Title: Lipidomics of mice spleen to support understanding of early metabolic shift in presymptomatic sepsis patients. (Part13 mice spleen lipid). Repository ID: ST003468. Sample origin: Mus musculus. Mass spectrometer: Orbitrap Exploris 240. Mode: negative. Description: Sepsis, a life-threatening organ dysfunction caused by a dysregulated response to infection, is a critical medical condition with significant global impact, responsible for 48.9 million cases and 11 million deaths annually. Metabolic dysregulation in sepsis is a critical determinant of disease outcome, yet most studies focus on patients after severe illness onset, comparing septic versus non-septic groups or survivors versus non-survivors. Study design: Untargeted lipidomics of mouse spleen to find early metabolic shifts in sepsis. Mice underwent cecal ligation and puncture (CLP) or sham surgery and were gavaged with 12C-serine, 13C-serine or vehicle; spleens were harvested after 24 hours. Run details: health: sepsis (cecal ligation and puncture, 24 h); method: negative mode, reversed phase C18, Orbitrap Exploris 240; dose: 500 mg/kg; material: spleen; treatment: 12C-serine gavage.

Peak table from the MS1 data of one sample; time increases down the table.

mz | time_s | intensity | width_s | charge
893.150 | 291 | 1.4e5 | 6 | 1
704.026 | 292 | 1.5e5 | 3 | 1
695.129 | 293 | 2.1e5 | 5 | 1
653.089 | 295 | 1.4e5 | 5 | -
965.990 | 296 | 1.8e5 | 6 | 1
938.015 | 296 | 1.8e5 | 5 | 1
949.118 | 296 | 1.6e5 | 5 | 1
948.117 | 296 | 1.6e5 | 5 | -
581.049 | 296 | 1.3e5 | 5 | -
905.978 | 296 | 9.7e5 | 5 | 1
903.980 | 296 | 7.7e5 | 5 | 1
857.131 | 296 | 7.6e5 | 5 | 1
779.116 | 296 | 7.3e5 | 5 | 1
877.113 | 296 | 5.4e5 | 5 | 1
934.066 | 296 | 5.0e5 | 5 | 1
806.135 | 296 | 4.2e5 | 5 | 1
938.089 | 296 | 4.1e5 | 5 | 1
930.062 | 296 | 2.7e5 | 5 | 1
699.094 | 296 | 2.6e5 | 5 | 1
912.015 | 296 | 2.4e5 | 5 | 1
871.007 | 296 | 2.4e5 | 5 | 1
869.009 | 296 | 2.0e5 | 5 | -
919.165 | 296 | 1.7e5 | 6 | 1
974.021 | 297 | 2.4e5 | 5 | 1
870.009 | 297 | 1.8e5 | 6 | -
937.013 | 297 | 1.4e5 | 5 | -
879.037 | 297 | 1.4e5 | 7 | -
845.533 | 298 | 1.0e6 | 5 | 1
818.066 | 298 | 1.6e5 | 7 | 1
963.991 | 298 | 1.6e5 | 5 | 1
799.140 | 298 | 1.5e5 | 7 | 1
920.032 | 300 | 1.5e5 | 6 | -
566.442 | 302 | 1.5e5 | 5 | 1
871.548 | 303 | 1.3e5 | 5 | 1
303.939 | 304 | 1.3e5 | 17 | -
848.544 | 305 | 2.0e5 | 8 | 1
849.111 | 307 | 1.4e5 | 4 | 1
803.105 | 308 | 1.8e5 | 5 | 1
588.466 | 308 | 2.3e5 | 5 | 1
953.121 | 308 | 2.2e5 | 6 | 1
727.032 | 308 | 1.2e5 | 7 | -
662.083 | 309 | 1.8e5 | 5 | 1
745.112 | 309 | 1.7e5 | 5 | 1
708.021 | 309 | 9.8e5 | 7 | 1
667.135 | 309 | 7.3e5 | 5 | 1
728.107 | 309 | 6.8e5 | 6 | 1
563.130 | 309 | 6.5e5 | 4 | 1
764.036 | 309 | 4.9e5 | 5 | 1
695.995 | 309 | 3.9e5 | 6 | 1
738.135 | 309 | 3.3e5 | 6 | -
788.074 | 309 | 2.9e5 | 5 | 1
754.008 | 309 | 2.9e5 | 5 | 1
693.997 | 309 | 2.8e5 | 7 | 1
739.136 | 309 | 2.6e5 | 5 | 1
712.058 | 309 | 2.2e5 | 6 | 1
769.146 | 309 | 1.9e5 | 5 | 1
709.182 | 309 | 1.9e5 | 5 | 1
702.029 | 309 | 1.8e5 | 6 | 1
720.079 | 309 | 1.8e5 | 6 | 1
461.116 | 309 | 1.8e5 | 7 | 1
745.502 | 309 | 1.5e5 | 5 | 1
623.168 | 309 | 1.3e5 | 4 | -
653.180 | 309 | 1.2e5 | 4 | 1
718.047 | 310 | 5.8e5 | 5 | 1
774.065 | 310 | 1.8e5 | 5 | 1
863.504 | 310 | 1.5e5 | 5 | 1
579.160 | 310 | 1.3e5 | 5 | 1
789.144 | 311 | 9.2e5 | 5 | 1
671.099 | 311 | 3.9e5 | 5 | 1
905.112 | 311 | 2.1e5 | 5 | -
494.106 | 311 | 1.2e5 | 20 | 1
881.518 | 311 | 3.1e5 | 5 | 1
914.009 | 311 | 2.0e5 | 5 | 1
859.131 | 311 | 1.4e5 | 6 | 1
907.115 | 311 | 1.3e5 | 7 | -
769.502 | 313 | 4.7e5 | 5 | 1
544.173 | 313 | 1.4e5 | 5 | -
840.009 | 315 | 4.5e5 | 5 | 1
838.012 | 315 | 3.6e5 | 5 | 1
829.115 | 315 | 2.1e5 | 5 | 1
774.039 | 315 | 1.3e5 | 3 | 1
755.115 | 316 | 2.5e5 | 5 | 1
829.980 | 316 | 1.9e5 | 4 | 1
901.038 | 317 | 2.5e5 | 6 | 1
848.039 | 317 | 1.3e5 | 4 | -
802.121 | 317 | 5.3e5 | 5 | 1
824.544 | 317 | 4.7e5 | 5 | 1
903.115 | 317 | 2.4e5 | 7 | 1
219.892 | 317 | 1.7e5 | 61 | -
905.978 | 317 | 1.4e5 | 7 | -
850.037 | 317 | 1.4e5 | 7 | -
931.012 | 317 | 1.3e5 | 3 | -
833.034 | 318 | 5.7e5 | 5 | 1
876.039 | 318 | 5.0e5 | 5 | 1
831.112 | 318 | 4.6e5 | 6 | 1
811.128 | 318 | 4.4e5 | 5 | 1
653.088 | 318 | 2.8e5 | 5 | 1
867.009 | 318 | 2.5e5 | 5 | -
866.008 | 318 | 2.5e5 | 5 | -
928.014 | 318 | 2.0e5 | 6 | -
201.071 | 318 | 1.8e5 | 7 | -
203.087 | 319 | 7.5e5 | 5 | -
815.140 | 319 | 4.2e5 | 5 | 1
891.009 | 319 | 3.3e5 | 4 | 1
203.074 | 319 | 2.6e5 | 5 | -
834.111 | 319 | 2.5e5 | 5 | -
902.113 | 319 | 2.1e5 | 7 | -
632.492 | 319 | 2.1e5 | 5 | -
874.997 | 319 | 2.4e5 | 5 | -
930.013 | 319 | 2.4e5 | 5 | -
929.014 | 319 | 2.2e5 | 5 | -
938.043 | 319 | 2.1e5 | 5 | -
793.140 | 319 | 1.7e5 | 7 | -
837.031 | 319 | 1.6e5 | 5 | -
745.549 | 320 | 7.0e5 | 7 | 1
750.134 | 320 | 2.5e5 | 5 | -
808.037 | 320 | 1.4e5 | 9 | -
907.536 | 321 | 2.6e5 | 5 | -
730.178 | 321 | 1.7e5 | 10 | -
839.506 | 322 | 2.3e5 | 7 | 1
729.178 | 323 | 1.8e5 | 10 | -
884.053 | 323 | 1.8e5 | 22 | -
848.544 | 323 | 3.0e5 | 13 | 1
966.546 | 323 | 1.2e5 | 4 | 1
898.559 | 324 | 9.9e5 | 6 | 1
803.105 | 325 | 6.5e5 | 5 | 1
956.151 | 325 | 4.4e5 | 5 | 1
748.513 | 325 | 2.1e5 | 13 | 1
378.918 | 325 | 1.8e5 | 56 | -
1038.078 | 325 | 1.8e5 | 6 | 1
848.151 | 325 | 1.5e5 | 5 | 1
883.083 | 325 | 1.4e5 | 4 | -
812.041 | 326 | 9.7e5 | 6 | 1
1007.148 | 326 | 6.3e5 | 6 | 1
842.127 | 326 | 6.0e5 | 5 | 1
929.132 | 326 | 3.9e5 | 6 | 1
785.179 | 326 | 3.1e5 | 5 | 1
1020.018 | 326 | 2.9e5 | 5 | 1
820.073 | 326 | 2.2e5 | 7 | 1
1018.021 | 326 | 2.1e5 | 6 | 1
806.097 | 326 | 1.8e5 | 5 | 1
872.053 | 326 | 1.8e5 | 7 | 1
882.080 | 326 | 1.6e5 | 5 | -
830.105 | 326 | 1.5e5 | 5 | -
741.213 | 326 | 1.5e5 | 5 | 1
827.227 | 326 | 1.4e5 | 5 | 1
297.047 | 326 | 1.3e5 | 6 | -
1030.047 | 327 | 4.6e5 | 5 | 1
1028.049 | 327 | 4.0e5 | 5 | 1
1010.134 | 327 | 3.6e5 | 6 | 1
818.030 | 327 | 2.1e5 | 5 | 1
845.076 | 327 | 1.9e5 | 6 | 1
1438.304 | 327 | 1.9e5 | 5 | 1
846.155 | 327 | 1.7e5 | 7 | 1
341.049 | 332 | 2.8e5 | 56 | -
832.513 | 332 | 3.0e5 | 9 | -
925.505 | 332 | 2.9e5 | 6 | 1
987.476 | 332 | 2.3e5 | 5 | 1
779.115 | 333 | 1.0e6 | 5 | 1
789.144 | 333 | 3.5e5 | 5 | 1
876.038 | 333 | 2.3e5 | 5 | 1
928.014 | 333 | 2.2e5 | 5 | 1
893.085 | 333 | 2.2e5 | 6 | -
815.138 | 333 | 2.0e5 | 5 | 1
902.114 | 333 | 1.7e5 | 6 | 1
1055.461 | 333 | 1.4e5 | 5 | 1
938.045 | 333 | 1.3e5 | 5 | 1
887.062 | 333 | 1.3e5 | 5 | -
806.135 | 334 | 9.1e5 | 5 | 1
798.529 | 334 | 3.9e5 | 7 | 1
894.083 | 334 | 2.5e5 | 9 | 1
901.038 | 334 | 1.9e5 | 5 | 1
831.112 | 334 | 1.5e5 | 5 | -
891.008 | 334 | 1.3e5 | 4 | 1
833.035 | 334 | 1.7e5 | 5 | 1
303.939 | 337 | 1.5e5 | 39 | -
1020.018 | 340 | 3.3e5 | 9 | 1
1018.020 | 340 | 2.6e5 | 7 | 1
1030.047 | 340 | 8.4e5 | 6 | 1
1028.049 | 340 | 7.6e5 | 7 | 1
261.892 | 340 | 2.4e5 | 73 | -
1007.148 | 341 | 7.1e5 | 7 | 1
1038.077 | 341 | 4.2e5 | 6 | 1
931.130 | 341 | 2.9e5 | 9 | 1
929.132 | 341 | 2.2e5 | 8 | 1
956.152 | 342 | 3.6e5 | 6 | 1
255.822 | 342 | 2.2e5 | 70 | -
951.521 | 342 | 3.5e5 | 6 | 1
1081.478 | 342 | 1.2e5 | 6 | 1
221.842 | 344 | 5.2e5 | 70 | -
1013.492 | 344 | 1.7e5 | 7 | 1
833.518 | 344 | 4.6e5 | 7 | 1
492.109 | 344 | 1.6e5 | 32 | -
263.889 | 344 | 1.6e5 | 49 | -
504.135 | 344 | 1.4e5 | 39 | 1
204.974 | 344 | 1.3e5 | 47 | -
954.126 | 344 | 1.2e5 | 17 | -
743.139 | 345 | 1.0e6 | 5 | 1
829.115 | 345 | 7.8e5 | 7 | 1
810.507 | 345 | 5.9e5 | 5 | 1
857.131 | 345 | 5.2e5 | 5 | 1
789.144 | 345 | 4.7e5 | 5 | 1
760.492 | 345 | 3.7e5 | 6 | 1
493.242 | 345 | 3.4e5 | 40 | 1
797.533 | 345 | 2.1e5 | 8 | -
779.116 | 345 | 2.0e5 | 5 | 1
860.113 | 345 | 2.0e5 | 5 | -
252.997 | 345 | 1.4e5 | 19 | -
210.950 | 346 | 6.1e5 | 76 | -
848.039 | 346 | 5.7e5 | 6 | 1
256.955 | 346 | 5.4e5 | 76 | -
878.032 | 346 | 3.2e5 | 5 | 1
299.002 | 346 | 3.0e5 | 47 | -
502.138 | 346 | 2.3e5 | 39 | -
821.533 | 346 | 2.0e5 | 7 | 1
858.069 | 346 | 1.7e5 | 5 | 1
892.531 | 346 | 1.6e5 | 7 | 1
868.003 | 346 | 1.4e5 | 7 | 1
774.528 | 346 | 8.7e5 | 9 | 1
219.845 | 346 | 7.9e5 | 75 | -
863.163 | 346 | 5.7e5 | 5 | 1
840.009 | 346 | 5.0e5 | 7 | 1
838.011 | 346 | 4.3e5 | 7 | 1
817.157 | 346 | 3.9e5 | 5 | 1
494.106 | 346 | 1.5e5 | 30 | -
747.117 | 346 | 1.5e5 | 5 | 1
727.108 | 346 | 1.5e5 | 5 | 1
919.075 | 346 | 1.4e5 | 5 | 1
880.152 | 346 | 1.3e5 | 5 | 1
952.051 | 347 | 3.4e5 | 6 | 1
931.146 | 347 | 2.6e5 | 3 | -
979.130 | 347 | 2.0e5 | 5 | 1
937.998 | 347 | 1.5e5 | 5 | 1
942.547 | 347 | 1.3e5 | 14 | -
942.023 | 348 | 1.5e5 | 6 | 1
207.837 | 348 | 5.0e5 | 74 | -
205.840 | 348 | 4.5e5 | 74 | -
944.020 | 348 | 2.1e5 | 6 | 1
209.834 | 349 | 1.7e5 | 67 | -
1038.077 | 350 | 6.4e5 | 6 | 1
956.151 | 350 | 4.9e5 | 7 | 1
849.111 | 350 | 1.8e5 | 7 | 1
1007.148 | 351 | 1.0e6 | 9 | 1
1020.018 | 351 | 8.2e5 | 6 | 1
1018.020 | 351 | 5.6e5 | 6 | 1
929.132 | 351 | 5.2e5 | 7 | 1
808.513 | 352 | 5.4e5 | 11 | 1
788.073 | 353 | 6.5e5 | 6 | 1
733.549 | 353 | 3.4e5 | 7 | 1
770.013 | 353 | 3.1e5 | 5 | 1
768.016 | 353 | 2.2e5 | 6 | 1
778.044 | 353 | 1.0e6 | 6 | 1
798.102 | 353 | 1.6e5 | 5 | 1
741.153 | 353 | 1.3e5 | 5 | 1
939.161 | 357 | 2.9e5 | 6 | -
758.497 | 357 | 7.4e5 | 7 | 1
940.161 | 357 | 3.2e5 | 5 | 1
909.549 | 357 | 2.6e5 | 6 | 1
257.819 | 357 | 2.4e5 | 72 | -
902.113 | 357 | 1.3e5 | 9 | -
831.112 | 358 | 2.8e5 | 6 | 1
365.884 | 358 | 1.3e5 | 47 | -
868.531 | 359 | 3.3e5 | 7 | 1
876.038 | 359 | 2.4e5 | 6 | 1
894.085 | 359 | 2.3e5 | 8 | -
802.122 | 359 | 2.2e5 | 7 | -
816.141 | 359 | 2.0e5 | 5 | -
873.564 | 359 | 2.0e5 | 6 | -
891.010 | 359 | 1.9e5 | 5 | 1
893.086 | 359 | 1.9e5 | 7 | -
815.139 | 359 | 1.8e5 | 7 | -
905.112 | 359 | 1.7e5 | 7 | 1
1487.286 | 359 | 1.6e5 | 4 | 1
930.502 | 359 | 1.6e5 | 8 | 2
905.978 | 359 | 1.4e5 | 7 | 1
833.035 | 359 | 1.3e5 | 6 | 1
928.015 | 359 | 1.8e5 | 6 | 1
671.099 | 359 | 1.6e5 | 6 | 1
914.010 | 359 | 1.6e5 | 5 | 1
903.115 | 359 | 1.4e5 | 7 | 1
866.008 | 360 | 1.6e5 | 6 | 1
217.866 | 362 | 2.4e5 | 47 | -
229.921 | 362 | 2.3e5 | 49 | -
229.874 | 362 | 1.9e5 | 48 | -
231.918 | 362 | 1.5e5 | 33 | -
215.868 | 363 | 4.1e5 | 45 | -
249.978 | 363 | 2.7e5 | 106 | -
225.897 | 363 | 2.1e5 | 48 | -
221.889 | 363 | 1.3e5 | 8 | -
239.949 | 364 | 1.9e5 | 32 | -
854.042 | 365 | 9.7e5 | 4 | 1
846.011 | 365 | 3.4e5 | 4 | 1
954.124 | 365 | 2.8e5 | 14 | 1
879.125 | 365 | 1.9e5 | 3 | -
880.120 | 365 | 1.9e5 | 3 | 1
844.013 | 365 | 1.8e5 | 3 | 1
854.495 | 365 | 1.4e5 | 6 | 1
916.052 | 365 | 1.3e5 | 3 | -
346.018 | 365 | 1.3e5 | 39 | -
874.100 | 365 | 4.3e5 | 4 | 1
221.025 | 365 | 3.5e5 | 49 | -
817.151 | 365 | 3.5e5 | 4 | 1
900.575 | 365 | 2.1e5 | 7 | -
840.531 | 365 | 2.0e5 | 7 | -
719.149 | 366 | 9.7e5 | 5 | 1
918.547 | 366 | 5.4e5 | 7 | 1
828.561 | 366 | 3.4e5 | 8 | 1
878.125 | 366 | 1.9e5 | 4 | -
986.535 | 366 | 1.6e5 | 4 | -
825.548 | 367 | 3.7e5 | 9 | -
980.517 | 367 | 3.6e5 | 6 | 1
1048.505 | 367 | 2.0e5 | 5 | 1
773.202 | 367 | 1.9e5 | 3 | 1
972.097 | 367 | 5.9e5 | 11 | -
964.109 | 367 | 3.2e5 | 9 | -
1018.084 | 368 | 6.1e5 | 11 | -
990.208 | 368 | 3.3e5 | 6 | -
297.153 | 368 | 1.7e5 | 5 | -
991.191 | 369 | 3.3e5 | 10 | 1
974.138 | 369 | 2.4e5 | 4 | -
945.203 | 369 | 9.7e5 | 8 | 1
897.203 | 369 | 9.6e5 | 8 | 1
1026.114 | 369 | 4.5e5 | 10 | 1
203.074 | 369 | 4.2e5 | 7 | -
921.105 | 369 | 3.4e5 | 8 | 1
784.512 | 369 | 3.3e5 | 8 | -
997.161 | 369 | 3.2e5 | 10 | -
911.195 | 369 | 2.9e5 | 7 | -
999.160 | 369 | 2.8e5 | 8 | -
982.078 | 369 | 2.2e5 | 5 | -
570.846 | 369 | 2.1e5 | 16 | -
931.133 | 370 | 4.6e5 | 7 | 1
1019.084 | 370 | 4.3e5 | 10 | -
921.180 | 370 | 3.3e5 | 9 | -
201.071 | 370 | 3.1e5 | 6 | -
965.109 | 370 | 2.9e5 | 10 | -
745.503 | 370 | 2.8e5 | 5 | -
655.158 | 370 | 2.4e5 | 5 | -
859.535 | 370 | 2.0e5 | 6 | -
967.164 | 370 | 1.4e5 | 9 | -
948.130 | 370 | 1.3e5 | 7 | -
736.492 | 371 | 8.6e5 | 6 | 1
939.160 | 371 | 7.6e5 | 5 | 1
902.215 | 371 | 5.3e5 | 5 | -
989.209 | 371 | 4.0e5 | 8 | -
804.106 | 371 | 3.7e5 | 6 | 1
876.575 | 371 | 3.3e5 | 8 | -
922.179 | 371 | 3.2e5 | 10 | -
953.121 | 371 | 3.1e5 | 14 | -
960.133 | 371 | 2.2e5 | 5 | -
248.900 | 371 | 2.1e5 | 4 | -
219.307 | 371 | 1.4e5 | 5 | -
803.105 | 371 | 3.6e5 | 6 | -
912.195 | 371 | 2.8e5 | 6 | -
1016.163 | 371 | 2.7e5 | 8 | -
919.184 | 371 | 2.5e5 | 11 | -
973.100 | 371 | 2.5e5 | 11 | -
954.076 | 371 | 2.2e5 | 11 | -
961.134 | 371 | 2.2e5 | 6 | 1
1002.083 | 371 | 1.3e5 | 10 | -
990.107 | 372 | 2.5e5 | 6 | 1
925.100 | 372 | 2.2e5 | 7 | -
1034.090 | 372 | 2.5e5 | 6 | -
1015.165 | 372 | 2.3e5 | 11 | -
993.187 | 372 | 1.3e5 | 5 | -
1016.085 | 373 | 6.3e5 | 11 | 1
997.046 | 373 | 3.5e5 | 12 | 1
983.080 | 373 | 2.7e5 | 6 | -
998.161 | 373 | 2.5e5 | 10 | -
955.079 | 374 | 2.1e5 | 5 | -
981.076 | 374 | 3.8e5 | 14 | -
994.048 | 375 | 7.8e5 | 10 | 1
823.549 | 375 | 7.3e5 | 6 | -
992.049 | 375 | 4.5e5 | 10 | 1
979.077 | 375 | 3.3e5 | 13 | 1
769.148 | 376 | 1.9e5 | 6 | -
868.532 | 376 | 1.4e5 | 9 | -
790.073 | 376 | 1.3e5 | 3 | -
778.045 | 377 | 1.6e5 | 3 | -
217.866 | 377 | 1.5e5 | 3 | -
771.517 | 378 | 2.9e5 | 7 | -
832.043 | 378 | 2.2e5 | 6 | -
751.162 | 378 | 2.1e5 | 6 | -
832.119 | 378 | 1.9e5 | 5 | -
743.154 | 378 | 1.9e5 | 8 | -
843.150 | 378 | 1.7e5 | 7 | -
744.150 | 378 | 1.7e5 | 8 | -
846.011 | 378 | 1.6e5 | 5 | -
806.041 | 378 | 3.1e5 | 7 | 1
833.119 | 378 | 1.7e5 | 7 | -
720.108 | 378 | 1.7e5 | 7 | -
826.100 | 378 | 1.2e5 | 5 | -
755.175 | 379 | 6.5e5 | 6 | -
771.147 | 379 | 5.4e5 | 6 | 1
816.070 | 379 | 4.2e5 | 7 | -
833.042 | 379 | 3.4e5 | 7 | 1
640.128 | 379 | 2.1e5 | 7 | -
834.116 | 379 | 1.8e5 | 7 | 1
813.192 | 379 | 1.7e5 | 7 | 1
766.096 | 379 | 1.4e5 | 5 | -
